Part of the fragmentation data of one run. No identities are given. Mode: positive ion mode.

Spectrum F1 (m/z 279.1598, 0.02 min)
    149.0232:100
    180.8943:4
    229.9236:8
    239.9198:7

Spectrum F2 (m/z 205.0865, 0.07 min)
    158.9774:6
    164.9202:100
    178.9609:7
    205.0861:50

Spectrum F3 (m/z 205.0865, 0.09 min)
    119.0407:8
    121.1343:12
    133.8997:5
    144.0226:7
    144.9813:7
    149.1268:100
    159.1569:5
    178.9874:6
    187.1454:35

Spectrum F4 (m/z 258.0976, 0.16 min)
    88.1156:34
    112.1228:11
    129.1573:20
    183.2020:73
    185.2082:47
    186.1151:44
    196.1773:11
    216.9485:30
    226.1938:28
    229.1964:23
    230.2209:28
    239.1928:60
    240.1943:100
    241.1353:92

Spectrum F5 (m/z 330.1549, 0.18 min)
    128.9424:14
    186.0190:100
    211.0722:90
    215.1212:25
    244.9819:62
    248.0927:17
    253.9714:35
    256.1770:13
    269.0862:20
    270.1533:20
    272.1085:27
    303.0167:13
    312.2523:52
    313.1634:66

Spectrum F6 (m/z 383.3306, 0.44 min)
    157.0294:9
    239.2247:11
    247.2211:10
    253.0507:9
    267.1621:8
    284.8579:32
    300.9052:10
    323.1156:20
    325.0193:7
    327.1414:9
    339.0763:9
    356.3150:6
    365.1956:100
    366.0753:8

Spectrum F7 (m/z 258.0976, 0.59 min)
    67.0945:10
    110.9308:19
    172.2002:22
    184.9405:8
    198.1380:24
    200.0783:18
    214.9644:7
    216.0967:18
    226.1222:10
    232.8910:7
    239.1922:18
    240.1686:45
    241.2041:100
    244.1298:8

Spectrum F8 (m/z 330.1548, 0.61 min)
    128.9020:3
    135.0994:3
    142.9248:3
    145.1780:4
    186.1143:8
    188.1887:4
    211.0112:18
    245.0382:8
    247.1210:2
    269.9761:7
    285.2168:4
    312.3247:12
    313.2060:12
    330.1583:100

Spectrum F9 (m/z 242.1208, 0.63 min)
    102.1363:11
    167.1847:24
    182.0157:100
    184.1400:11
    185.2376:21
    189.1176:19
    195.1276:6
    197.0592:20
    198.2152:52
    200.0708:7
    214.0746:5
    224.2051:17
    225.1486:45

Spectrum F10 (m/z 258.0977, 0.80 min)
    129.1411:26
    166.1867:15
    168.0314:33
    173.0894:11
    198.1735:47
    199.0966:11
    200.1461:25
    201.1445:21
    226.2167:33
    229.2606:19
    241.2021:100

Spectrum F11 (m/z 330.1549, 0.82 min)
    186.2417:99
    211.0247:94
    244.8755:100
    247.7950:19
    253.0569:46
    253.9854:27
    258.0283:20
    270.0480:58
    285.3369:30
    294.1691:48
    295.2743:46
    311.1822:41
    312.2281:67
    312.9461:54

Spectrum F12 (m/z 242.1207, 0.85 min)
    81.0721:7
    106.1259:7
    140.0729:15
    157.0641:59
    164.1077:16
    165.1803:6
    168.1628:11
    182.1398:100
    184.0783:9
    195.2071:46
    200.0149:10
    214.2715:9
    224.2583:74
    225.1061:7

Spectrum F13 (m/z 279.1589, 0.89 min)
    149.0232:100
    220.8863:5
    229.9231:5
    239.9196:6

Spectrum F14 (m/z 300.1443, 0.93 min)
    129.0010:5
    145.0443:9
    156.1179:14
    166.9292:6
    172.0273:6
    199.9826:5
    215.0485:10
    239.2191:15
    239.9260:6
    241.1899:19
    242.9351:10
    256.1211:10
    282.1859:71
    283.1826:100

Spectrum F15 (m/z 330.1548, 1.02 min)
    145.0144:16
    164.8803:11
    185.9380:72
    186.9381:16
    210.9814:100
    244.9940:53
    270.2292:18
    271.1205:12
    272.2263:20
    273.0407:11
    288.7870:22
    293.0060:17
    312.2307:30
    313.1573:54

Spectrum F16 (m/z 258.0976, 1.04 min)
    126.1055:37
    140.0781:23
    165.1780:35
    170.2099:56
    173.1827:38
    183.0861:23
    186.0795:51
    198.0926:100
    199.0590:60
    211.0004:56
    212.9540:29
    214.1757:43
    216.0048:46
    241.2758:82

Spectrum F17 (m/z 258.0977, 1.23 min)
    118.1462:13
    143.9172:11
    153.9894:9
    155.0275:12
    160.1495:9
    172.1368:18
    172.9653:13
    176.2090:10
    181.0208:17
    186.1203:27
    213.0717:27
    215.9286:22
    240.2599:20
    241.1880:100

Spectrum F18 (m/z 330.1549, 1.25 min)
    157.0039:22
    186.0379:100
    211.0213:92
    244.9713:42
    248.0899:37
    248.9322:42
    253.9819:39
    270.0327:39
    271.1425:41
    272.0848:31
    272.9827:31
    294.1819:41
    312.2030:52
    313.0078:80

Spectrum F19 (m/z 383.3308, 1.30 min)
    157.0965:11
    163.1186:8
    175.1483:6
    191.1932:7
    271.2263:9
    284.9796:21
    298.9236:6
    322.9379:25
    323.8706:11
    325.0891:8
    327.2293:7
    341.1895:7
    346.8669:10
    365.2180:100

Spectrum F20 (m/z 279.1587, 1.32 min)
    149.0232:100
    229.9240:5

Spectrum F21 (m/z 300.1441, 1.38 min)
    108.0020:9
    140.1692:13
    156.9305:10
    163.0784:11
    200.1732:21
    212.1111:12
    213.1152:9
    215.0572:16
    223.9911:10
    237.0787:21
    240.1122:41
    241.0780:12
    258.0874:11
    283.1883:100

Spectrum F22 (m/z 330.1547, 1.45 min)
    129.0369:13
    145.1113:11
    164.9208:12
    186.0878:53
    197.0533:10
    211.0363:100
    213.1477:14
    245.0171:27
    248.1794:17
    271.1375:26
    272.1514:30
    286.0631:16
    312.2296:56
    312.9400:56

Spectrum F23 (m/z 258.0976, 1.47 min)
    85.1142:14
    100.1057:9
    129.1354:25
    143.0006:11
    170.9416:12
    186.1053:14
    188.1980:9
    198.7822:68
    200.0356:28
    213.0029:17
    216.9406:45
    238.8896:30
    240.2824:100
    241.2532:50

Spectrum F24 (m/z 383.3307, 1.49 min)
    157.1580:8
    163.2056:7
    175.1403:7
    253.3191:7
    271.3041:9
    284.9954:34
    287.8451:8
    298.9124:7
    301.0794:11
    322.9515:11
    325.0148:7
    347.1161:9
    365.2397:100
    366.1512:17

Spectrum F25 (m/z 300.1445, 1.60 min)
    138.1238:2
    223.1385:3
    225.1138:3
    229.0761:2
    239.9034:2
    242.0927:3
    248.7969:2
    256.0299:2
    256.7894:2
    264.1941:2
    281.1408:2
    282.2109:11
    283.0930:14
    300.1460:100

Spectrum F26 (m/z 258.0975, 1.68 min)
    106.0478:25
    151.1956:53
    173.1035:25
    178.9484:32
    186.0942:21
    198.0443:44
    200.2583:24
    213.1149:14
    216.1381:45
    217.0554:61
    221.2504:26
    227.8719:15
    240.0439:100
    241.3031:58

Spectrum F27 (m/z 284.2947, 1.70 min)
    109.1370:6
    164.2091:6
    184.2239:7
    194.1974:5
    208.2444:5
    213.0758:6
    225.0141:12
    227.1412:7
    239.2106:7
    248.2436:38
    249.2221:29
    256.2057:7
    266.1848:100
    267.1164:83

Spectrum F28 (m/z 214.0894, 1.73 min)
    88.1204:14
    110.0845:19
    132.0052:5
    141.1801:8
    157.0923:20
    173.1808:8
    196.1740:100
    197.1855:44

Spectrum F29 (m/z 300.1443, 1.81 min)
    127.1204:2
    159.0263:2
    170.1150:3
    200.1600:2
    214.9265:2
    240.2809:3
    241.0586:5
    242.0670:6
    256.2143:2
    259.9912:1
    273.0384:3
    281.9675:20
    283.1052:18
    300.1422:100

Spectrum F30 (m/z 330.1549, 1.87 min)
    145.1608:8
    164.7927:7
    186.0447:15
    187.0627:5
    207.1378:5
    211.0500:25
    244.9970:10
    247.2450:4
    270.2763:4
    271.9671:5
    287.1393:4
    311.8286:19
    313.0209:28
    330.1544:100

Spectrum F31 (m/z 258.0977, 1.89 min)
    56.9577:7
    80.0428:12
    123.1279:12
    172.9724:12
    175.0457:11
    186.1407:20
    198.9188:9
    200.2476:6
    214.1812:15
    215.1045:6
    216.9116:31
    230.9819:12
    240.1766:100
    241.0936:53

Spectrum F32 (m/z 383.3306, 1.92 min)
    157.1461:14
    163.2143:10
    165.0529:9
    213.1638:8
    247.2477:10
    284.8673:29
    297.9043:9
    298.9161:12
    322.9069:17
    325.0204:17
    327.1154:12
    347.1745:10
    365.1414:100
    366.0411:18

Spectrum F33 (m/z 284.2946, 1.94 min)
    88.1250:7
    102.1091:11
    128.9399:5
    152.0911:5
    156.1625:6
    165.0762:7
    185.1637:7
    202.9698:10
    220.1664:6
    221.2736:5
    225.0862:13
    248.2623:27
    266.1618:64
    267.2620:100

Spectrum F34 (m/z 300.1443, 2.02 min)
    93.0963:11
    185.1497:11
    191.0206:17
    199.1439:11
    200.1972:11
    214.8378:32
    225.2684:23
    242.1172:23
    243.2739:14
    256.1451:29
    258.2324:11
    274.0973:18
    282.3417:70
    283.2168:100

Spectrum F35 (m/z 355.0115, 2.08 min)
    238.9904:5
    247.0531:13
    267.0677:5
    292.9627:42
    294.9637:52
    309.0150:100
    310.0120:22
    310.9718:29
    336.9382:70

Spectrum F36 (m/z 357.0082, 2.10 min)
    241.1175:6
    247.1241:11
    267.0327:4
    293.8163:8
    294.9773:46
    296.0738:10
    296.9173:48
    309.9808:14
    310.9495:100
    311.9739:18
    312.9609:20
    338.0925:12
    338.9578:57

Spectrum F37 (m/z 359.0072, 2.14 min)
    243.0047:7
    247.0750:16
    248.2194:5
    296.1057:11
    297.0081:43
    298.0031:13
    298.9559:50
    312.0220:35
    312.9922:100
    313.9399:8
    315.0193:26
    339.0634:12
    340.1160:26
    341.0099:79

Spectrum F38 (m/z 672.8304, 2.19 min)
    355.0257:24
    356.0256:22
    356.9571:100
    425.0741:4
    496.0684:4
    575.1611:9
    615.3890:7
    628.1695:9
    641.1796:5
    654.5778:4
    655.4245:6
    664.3198:4

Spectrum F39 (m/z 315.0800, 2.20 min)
    178.1268:5
    182.1295:28
    187.1654:36
    255.2262:32
    257.2631:14
    265.2957:9
    269.3167:19
    271.1743:6
    279.3090:9
    287.1642:35
    296.1763:17
    297.1437:100
    298.1460:10
    300.1625:14

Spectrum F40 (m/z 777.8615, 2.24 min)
    558.8298:48
    631.8831:5
    686.7702:20
    704.7382:25
    759.8021:100

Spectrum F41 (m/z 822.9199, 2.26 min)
    386.9826:27
    404.9940:4
    413.9704:9
    430.9731:8
    485.8330:6
    496.8483:5
    531.8984:37
    540.8757:7
    541.8829:48
    558.8854:100
    686.7980:11

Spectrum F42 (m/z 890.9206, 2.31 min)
    489.4125:6
    577.1808:6
    582.1597:7
    745.6032:5
    759.6107:5
    763.0141:4
    778.0223:100
    810.3919:5
    813.6912:11
    831.7852:4
    847.3656:6
    856.2674:5
    859.4115:6
    872.5447:13

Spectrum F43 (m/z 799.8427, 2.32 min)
    412.9641:3
    413.9701:33
    502.0096:2
    505.0331:2
    514.8598:2
    540.8751:6
    558.8853:2
    601.9238:2
    627.9042:3
    649.9489:2
    671.9304:17
    753.8395:5
    799.8423:100

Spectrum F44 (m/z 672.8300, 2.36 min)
    356.1214:7
    361.2000:5
    572.1791:5
    612.3224:7
    613.3069:5
    615.2418:100
    629.3083:9
    640.2866:16
    641.3051:26
    642.1691:25
    654.5337:16
    655.3331:22
    656.1575:5
    664.0455:17

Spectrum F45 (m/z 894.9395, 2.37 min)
    116.0704:9
    386.9819:17
    413.9702:8
    430.9726:7
    485.8322:5
    531.8978:35
    540.8746:6
    541.8821:41
    558.8848:100
    686.7974:14

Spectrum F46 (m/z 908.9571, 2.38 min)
    132.0766:15
    132.1018:5
    386.9822:18
    413.9703:9
    430.9729:7
    485.8326:6
    531.8981:36
    540.8750:7
    541.8825:42
    558.8852:100
    631.9388:4
    686.7979:14

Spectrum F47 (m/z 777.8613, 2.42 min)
    558.8513:47
    631.9567:4
    686.7266:23
    704.7997:27
    759.8615:100

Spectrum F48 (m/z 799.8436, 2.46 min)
    412.9616:3
    413.9704:34
    505.0309:2
    514.8577:2
    540.8733:4
    555.8968:1
    558.8828:2
    601.9238:2
    627.9046:3
    649.9468:2
    671.9304:15
    753.8371:4
    799.8428:100

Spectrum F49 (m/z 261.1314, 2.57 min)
    140.0317:8
    145.1608:14
    156.1508:12
    169.9155:12
    179.0610:95
    187.0508:10
    195.1963:9
    201.0664:24
    202.1151:20
    215.0602:15
    229.1359:30
    233.2005:14
    243.1595:100
    244.1591:28

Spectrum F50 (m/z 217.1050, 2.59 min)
    107.1235:5
    125.1386:4
    129.0136:8
    135.0786:8
    143.1481:10
    155.1731:44
    157.0211:17
    158.1181:7
    171.1023:7
    173.0995:46
    189.2413:18
    199.2246:100
    200.2194:45

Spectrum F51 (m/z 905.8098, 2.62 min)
    267.1331:10
    354.9125:16
    429.0034:32
    741.0112:19
    822.3927:17
    823.1332:32
    823.9913:19
    838.1589:15
    843.7479:100
    861.6454:35
    862.6556:19
    873.4756:11
    876.7091:40
    880.6398:11

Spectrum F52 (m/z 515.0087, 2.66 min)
    104.9920:32
    186.9952:100
    268.9982:47

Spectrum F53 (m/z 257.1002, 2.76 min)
    159.0770:100
    239.2372:14
    240.3028:16

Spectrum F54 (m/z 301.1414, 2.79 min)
    179.9206:5
    229.1747:20
    241.1800:26
    245.0807:15
    255.1341:45
    256.1724:9
    257.2234:34
    269.2159:17
    271.0825:6
    283.1082:100
    284.1203:41

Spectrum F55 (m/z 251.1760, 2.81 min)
    86.1099:68
    117.0937:30
    129.0040:6
    130.0784:100
    135.1379:5
    175.1585:24
    193.1316:7
    233.1273:13

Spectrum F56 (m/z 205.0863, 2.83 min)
    148.9919:100
    159.1222:19
    162.1123:5
    173.0436:5
    178.1437:7
    187.2127:13
    188.1740:40

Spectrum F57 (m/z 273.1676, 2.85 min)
    160.8992:5
    175.1358:10
    183.1558:7
    186.0817:100
    191.0492:8
    230.1500:9
    231.2560:5
    237.1475:5
    243.1114:4
    245.0600:70
    245.9275:8
    255.2138:78
    256.0763:9

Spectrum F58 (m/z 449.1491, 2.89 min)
    128.9533:11
    260.9923:16
    328.8327:10
    337.0231:56
    393.0858:100
    449.1433:22

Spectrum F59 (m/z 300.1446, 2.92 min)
    227.2412:13
    228.0362:10
    254.1722:4
    281.2719:5
    282.1823:9
    283.1158:100

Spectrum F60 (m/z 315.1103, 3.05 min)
    85.0551:22
    135.1303:4
    153.1382:9
    243.1324:6
    255.1605:100
    256.1597:19
    297.1283:10

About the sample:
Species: Homo sapiens
Sample: material: plasma; method: LC-MS positive mode, Orbitrap Velos, CSH column; extract: modified Folch chloroform/methanol
Data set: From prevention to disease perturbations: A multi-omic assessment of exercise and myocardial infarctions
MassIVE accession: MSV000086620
